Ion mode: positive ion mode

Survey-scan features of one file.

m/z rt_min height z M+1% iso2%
125.963 12.77 1.4e1 - - -
149.018 12.77 1.4e1 - - -
182.962 12.78 4.8e1 - - -
112.514 12.78 2.4e1 - - -
145.955 12.79 2.4e1 - - -
142.974 12.79 1.5e1 - - -
141.960 12.80 5.3e1 - - -
337.259 12.80 1.0e1 - - -
140.994 12.82 4.1e1 - - -
385.285 12.82 2.7e1 - - -
165.983 12.82 2.4e1 - - -
117.957 12.82 1.3e1 - - -
183.959 12.83 1.3e1 - - -
124.957 12.83 1.2e1 - - -
112.962 12.83 1.2e1 - - -
144.984 12.83 1.1e1 - - -
115.963 12.84 3.4e1 - - -
241.885 12.84 3.1e1 - - -
143.957 12.84 6.0e1 - - -
128.952 12.84 2.8e1 - - -
243.884 12.86 2.9e1 - - -
165.984 12.90 3.2e1 - - -
117.954 12.90 1.8e1 - - -
430.313 12.90 1.7e1 - - -
128.952 12.91 2.2e1 - - -
137.963 12.91 2.0e1 - - -
241.882 12.92 4.1e1 - - -
141.960 12.93 6.4e1 - - -
385.284 12.93 3.7e1 - - -
429.316 12.95 3.2e1 - - -
108.964 12.95 1.1e1 - - -
140.948 12.96 1.7e1 - - -
140.993 12.97 3.6e1 - - -
142.989 12.98 1.8e1 - - -
117.956 12.98 1.2e1 - - -
130.965 12.98 1.1e1 - - -
145.952 13.00 2.7e1 - - -
157.084 13.00 1.3e1 - - -
151.976 13.00 1.1e1 - - -
182.962 13.01 5.6e1 1 15 -
157.080 13.01 1.8e1 - - -
245.881 13.01 1.4e1 - - -
430.314 13.02 1.3e1 - - -
100.953 13.02 9.1e0 - - -
158.963 13.03 3.6e1 - - -
117.959 13.03 1.7e1 - - -
101.506 13.03 1.6e1 - - -
143.960 13.05 6.2e1 - - -
128.947 13.05 2.4e1 - - -
215.886 13.05 9.1e0 - - -
101.009 13.06 1.1e1 - - -
124.954 13.06 1.2e1 - - -
337.271 13.06 9.1e0 - - -
140.951 13.08 2.6e1 - - -
385.281 13.08 2.4e1 - - -
101.004 13.08 1.2e1 - - -
140.991 13.12 5.2e1 - - -
340.349 13.12 2.0e1 - - -
117.959 13.12 1.8e1 - - -
243.881 13.13 3.2e1 - - -
163.993 13.13 1.1e1 - - -
141.960 13.14 5.8e1 - - -
157.084 13.15 2.4e1 - - -
101.069 13.15 2.2e1 - - -
144.985 13.15 1.3e1 - - -
158.964 13.16 3.4e1 - - -
154.969 13.17 2.8e1 - - -
156.989 13.17 1.2e1 - - -
114.016 13.17 1.0e1 - - -
143.958 13.18 6.1e1 - - -
140.955 13.18 1.9e1 - - -
145.956 13.19 2.7e1 - - -
130.965 13.19 1.0e1 - - -
182.965 13.22 5.9e1 - - -
165.981 13.22 2.0e1 - - -
241.880 13.23 3.6e1 - - -
143.064 13.23 9.1e0 - - -
101.505 13.25 1.6e1 - - -
142.989 13.25 1.5e1 - - -
141.958 13.26 5.2e1 - - -
144.984 13.26 1.3e1 - - -
108.959 13.27 1.0e1 - - -
337.269 13.27 1.0e1 - - -
117.952 13.27 9.1e0 - - -
158.961 13.28 4.1e1 - - -
112.517 13.28 2.7e1 - - -
101.073 13.28 1.7e1 - - -
195.999 13.28 9.1e0 - - -
311.257 13.28 1.4e1 - - -
124.960 13.28 1.1e1 - - -
184.985 13.29 5.7e1 - - -
182.964 13.29 5.4e1 - - -
141.980 13.29 3.7e1 - - -
242.875 13.29 1.2e1 - - -
100.958 13.29 9.4e0 - - -
297.240 13.30 9.0e0 - - -
137.967 13.31 1.8e1 - - -
341.252 13.31 1.4e1 - - -
143.068 13.33 1.0e1 - - -
184.981 13.34 5.8e1 - - -
